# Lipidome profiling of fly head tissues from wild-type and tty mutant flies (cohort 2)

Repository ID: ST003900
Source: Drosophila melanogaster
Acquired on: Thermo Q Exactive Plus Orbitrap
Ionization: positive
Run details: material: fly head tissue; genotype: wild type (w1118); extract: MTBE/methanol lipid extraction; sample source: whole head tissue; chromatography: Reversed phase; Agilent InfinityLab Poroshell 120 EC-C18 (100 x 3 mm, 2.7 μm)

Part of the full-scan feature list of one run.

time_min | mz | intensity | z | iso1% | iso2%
11.48 | 411.325 | 2.7e5 | - | - | -
11.49 | 839.082 | 2.5e5 | 1 | 21 | -
11.49 | 860.593 | 2.4e5 | - | - | -
11.49 | 467.292 | 1.5e5 | 1 | 30 | -
11.50 | 788.552 | 1.6e5 | 1 | 48 | -
11.50 | 502.410 | 1.4e5 | - | - | -
11.51 | 557.208 | 2.7e5 | - | - | -
11.51 | 562.164 | 2.7e5 | - | - | -
11.51 | 483.365 | 1.7e5 | - | - | -
11.51 | 545.504 | 1.6e5 | - | - | -
11.52 | 377.320 | 5.4e5 | 1 | 34 | -
11.52 | 429.336 | 2.9e5 | 1 | 34 | -
11.52 | 838.580 | 2.3e5 | 1 | 51 | -
11.52 | 605.449 | 1.7e5 | 1 | 47 | -
11.53 | 334.270 | 2.4e5 | 1 | 25 | -
11.53 | 817.570 | 1.3e5 | - | - | -
11.54 | 438.290 | 3.0e5 | - | - | -
11.55 | 395.330 | 7.6e5 | 1 | 31 | -
11.55 | 419.185 | 2.6e5 | 1 | 23 | -
11.55 | 371.233 | 1.4e5 | - | - | -
11.56 | 816.567 | 2.8e5 | 2 | 89 | -
11.57 | 381.267 | 1.8e5 | - | - | -
11.57 | 603.465 | 1.7e5 | - | - | -
11.57 | 478.410 | 1.6e5 | - | - | -
11.57 | 322.910 | 1.2e5 | - | - | -
11.57 | 631.464 | 1.1e6 | - | - | -
11.57 | 381.231 | 7.2e5 | - | - | -
11.57 | 610.486 | 5.4e5 | 1 | 21 | -
11.57 | 491.233 | 4.2e5 | - | - | -
11.57 | 305.244 | 3.2e5 | 1 | 20 | -
11.57 | 321.240 | 2.8e5 | 1 | 21 | -
11.57 | 318.938 | 2.6e5 | 1 | 19 | -
11.57 | 425.311 | 2.5e5 | 1 | 29 | -
11.57 | 625.447 | 2.2e5 | 1 | 40 | -
11.57 | 421.185 | 1.9e5 | 1 | 19 | -
11.57 | 425.203 | 1.6e5 | - | - | -
11.57 | 877.483 | 1.2e5 | - | - | -
11.57 | 594.405 | 1.2e5 | - | - | -
11.58 | 343.200 | 9.6e5 | 1 | 19 | 7
11.58 | 397.203 | 1.6e5 | - | - | -
11.58 | 589.450 | 1.5e5 | - | - | -
11.58 | 469.238 | 1.4e5 | - | - | -
11.58 | 714.470 | 1.2e5 | - | - | -
11.59 | 351.286 | 2.7e5 | 1 | 23 | -
11.59 | 872.527 | 1.9e5 | 1 | 51 | -
11.59 | 311.294 | 1.5e5 | - | - | -
11.60 | 632.467 | 4.5e5 | 1 | 27 | -
11.60 | 453.333 | 4.0e5 | - | - | -
11.60 | 447.293 | 3.8e5 | 1 | 32 | -
11.60 | 593.402 | 3.8e5 | - | - | -
11.60 | 404.216 | 1.8e5 | - | - | -
11.60 | 321.210 | 1.5e5 | - | - | -
11.60 | 407.313 | 1.4e5 | - | - | -
11.60 | 441.288 | 1.3e5 | - | - | -
11.61 | 329.233 | 3.8e5 | - | - | -
11.61 | 353.302 | 1.7e5 | - | - | -
11.62 | 736.535 | 1.2e5 | - | - | -
11.63 | 301.141 | 6.7e5 | - | - | -
11.63 | 588.446 | 4.0e5 | - | - | -
11.63 | 794.554 | 2.4e5 | 2 | 85 | -
11.64 | 356.279 | 8.4e5 | 1 | 25 | -
11.64 | 403.213 | 7.8e5 | - | - | -
11.64 | 713.467 | 2.8e5 | - | - | -
11.64 | 337.329 | 2.3e5 | - | - | -
11.64 | 439.339 | 2.2e5 | 1 | 24 | -
11.64 | 846.426 | 2.1e5 | - | - | -
11.64 | 541.343 | 2.1e5 | - | - | -
11.64 | 382.234 | 1.8e5 | - | - | -
11.64 | 434.383 | 1.7e5 | - | - | -
11.64 | 506.418 | 1.7e5 | - | - | -
11.64 | 691.472 | 1.3e5 | 1 | 46 | -
11.64 | 454.337 | 1.3e5 | - | - | -
11.64 | 707.450 | 1.2e5 | - | - | -
11.65 | 337.104 | 7.0e5 | - | - | -
11.65 | 331.203 | 4.1e5 | 1 | 25 | -
11.67 | 336.326 | 9.2e5 | - | - | -
11.67 | 359.311 | 3.1e5 | - | - | -
11.67 | 773.043 | 1.7e5 | - | - | -
11.67 | 567.380 | 1.7e5 | 1 | 41 | -
11.67 | 441.354 | 1.5e5 | - | - | -
11.68 | 454.867 | 1.6e5 | - | - | -
11.68 | 485.216 | 1.5e5 | - | - | -
11.70 | 540.340 | 7.4e5 | - | - | -
11.70 | 772.541 | 2.4e5 | - | - | -
11.70 | 783.489 | 1.5e5 | - | - | -
11.70 | 824.444 | 8.2e5 | 1 | 46 | -
11.70 | 812.294 | 1.2e5 | 1 | 40 | -
11.71 | 499.302 | 2.7e5 | - | - | -
11.72 | 395.313 | 2.9e5 | - | - | -
11.72 | 495.269 | 1.9e5 | 1 | 25 | -
11.72 | 393.291 | 1.8e5 | - | - | -
11.72 | 494.347 | 1.2e5 | - | - | -
11.73 | 510.451 | 2.8e5 | - | - | -
11.73 | 418.352 | 1.8e5 | - | - | -
11.74 | 750.528 | 1.8e5 | 2 | 78 | -
11.75 | 423.308 | 6.2e5 | 1 | 27 | -
11.75 | 429.240 | 1.7e5 | - | - | -
11.75 | 429.210 | 1.3e5 | - | - | -
11.75 | 463.317 | 1.2e5 | - | - | -
11.76 | 436.342 | 5.0e5 | 1 | 28 | -
11.76 | 433.307 | 2.6e5 | - | - | -
11.76 | 480.395 | 1.7e5 | - | - | -
11.76 | 380.313 | 1.3e5 | - | - | -
11.77 | 559.519 | 2.2e5 | 1 | 48 | -
11.77 | 778.462 | 1.4e5 | 1 | 49 | -
11.78 | 756.480 | 4.0e5 | 1 | 41 | -
11.78 | 434.311 | 2.5e5 | 1 | 22 | -
11.78 | 383.315 | 1.7e5 | 1 | 29 | -
11.78 | 395.304 | 1.5e5 | - | - | -
11.78 | 402.357 | 1.3e5 | - | - | -
11.79 | 464.373 | 2.2e5 | 1 | 40 | -
11.79 | 750.562 | 1.3e5 | 1 | 50 | -
11.80 | 728.515 | 1.5e5 | 1 | 37 | -
11.81 | 492.404 | 1.1e6 | 1 | 34 | 7
11.81 | 416.373 | 8.2e5 | 1 | 26 | 6
11.81 | 829.483 | 2.4e5 | 1 | 50 | -
11.81 | 783.573 | 1.2e5 | - | - | -
11.82 | 824.528 | 3.1e5 | 1 | 47 | 14
11.82 | 444.404 | 2.9e5 | - | - | -
11.82 | 409.271 | 2.7e5 | 1 | 27 | -
11.83 | 312.326 | 4.3e5 | 1 | 26 | -
11.84 | 389.345 | 3.6e5 | 1 | 13 | -
11.84 | 475.300 | 1.2e5 | - | - | -
11.85 | 320.292 | 1.9e5 | 1 | 26 | -
11.85 | 902.484 | 1.4e5 | - | - | -
11.86 | 598.491 | 2.0e5 | - | - | -
11.87 | 879.499 | 8.1e5 | 1 | 54 | 16
11.87 | 547.519 | 3.0e5 | - | - | -
11.88 | 857.517 | 3.8e5 | 1 | 50 | 20
11.88 | 901.481 | 3.2e5 | - | - | -
11.88 | 918.635 | 1.2e5 | 2 | 99 | -
11.89 | 525.318 | 2.3e5 | - | - | -
11.89 | 547.472 | 2.8e5 | - | - | -
11.89 | 674.475 | 1.6e5 | - | - | -
11.89 | 807.502 | 1.5e5 | 1 | 41 | -
11.89 | 682.486 | 1.2e5 | - | - | -
11.92 | 597.487 | 4.4e5 | - | - | -
11.94 | 732.480 | 1.9e5 | - | - | -
11.96 | 896.622 | 1.4e5 | 2 | 114 | -
11.97 | 806.483 | 7.0e5 | 1 | 17 | -
11.98 | 827.463 | 8.3e5 | - | - | -
11.99 | 736.512 | 2.5e5 | - | - | -
11.99 | 650.475 | 2.3e5 | 1 | 38 | -
11.99 | 849.445 | 2.2e5 | - | - | -
11.99 | 444.274 | 1.2e5 | - | - | -
12.00 | 826.961 | 2.3e5 | - | - | -
12.00 | 837.451 | 1.7e5 | 2 | 80 | -
12.01 | 430.258 | 4.4e5 | - | - | -
12.01 | 605.465 | 3.0e5 | - | - | -
12.01 | 828.465 | 2.1e5 | - | - | -
12.01 | 741.467 | 1.5e5 | - | - | -
12.02 | 383.292 | 4.8e5 | 1 | 26 | -
12.02 | 874.609 | 2.0e5 | 2 | 92 | -
12.02 | 344.984 | 1.4e5 | - | - | -
12.02 | 451.339 | 1.2e5 | - | - | -
12.02 | 552.196 | 2.9e5 | 1 | 39 | 26
12.02 | 402.227 | 1.5e5 | - | - | -
12.03 | 848.442 | 4.3e5 | - | - | -
12.04 | 852.596 | 2.2e5 | 2 | 89 | -
12.04 | 390.394 | 1.2e5 | - | - | -
12.05 | 334.308 | 2.4e5 | - | - | -
12.06 | 852.550 | 1.3e5 | - | - | -
12.07 | 606.468 | 1.2e5 | - | - | -
12.09 | 850.543 | 8.5e5 | 1 | 53 | -
12.09 | 855.498 | 6.8e5 | 1 | 46 | 16
12.09 | 574.491 | 3.3e5 | 1 | 33 | -
12.09 | 877.480 | 2.1e5 | - | - | -
12.09 | 630.410 | 1.6e5 | 1 | 46 | -
12.09 | 700.491 | 1.3e5 | - | - | -
12.10 | 608.428 | 5.6e5 | 1 | 31 | -
12.10 | 833.517 | 3.6e5 | 1 | 51 | -
12.10 | 704.652 | 3.1e5 | 1 | 46 | -
12.10 | 768.486 | 1.4e5 | - | - | -
12.11 | 393.333 | 1.1e6 | - | - | -
12.11 | 830.582 | 2.8e5 | 2 | 95 | -
12.11 | 405.299 | 1.7e5 | - | - | -
12.11 | 664.517 | 1.2e5 | 1 | 44 | -
12.12 | 573.487 | 6.7e5 | - | - | -
12.12 | 411.430 | 3.0e5 | 1 | 28 | -
12.12 | 763.530 | 2.9e5 | 1 | 20 | -
12.12 | 494.565 | 2.2e5 | - | - | -
12.12 | 708.414 | 1.4e5 | - | - | -
12.12 | 573.535 | 1.4e5 | - | - | -
12.12 | 645.567 | 1.2e5 | 1 | 49 | -
12.13 | 333.219 | 8.3e5 | 1 | 21 | 9
12.14 | 369.383 | 5.8e5 | 1 | 23 | -
12.14 | 439.462 | 1.8e5 | 1 | 41 | -
12.14 | 947.501 | 1.4e5 | - | - | -
12.14 | 788.296 | 1.2e5 | - | - | -
12.15 | 371.351 | 2.8e5 | - | - | -
12.15 | 394.337 | 2.7e5 | - | - | -
12.15 | 407.312 | 1.8e5 | - | - | -
12.15 | 594.943 | 1.5e5 | - | - | -
12.15 | 864.977 | 1.4e5 | 2 | 85 | -
12.15 | 968.173 | 1.1e5 | - | - | -
12.15 | 809.071 | 2.4e5 | 2 | 62 | -
12.15 | 397.415 | 1.6e5 | - | - | -
12.16 | 677.682 | 2.3e5 | - | - | -
12.17 | 762.527 | 6.8e5 | - | - | -
12.17 | 699.664 | 4.3e5 | 1 | 17 | -
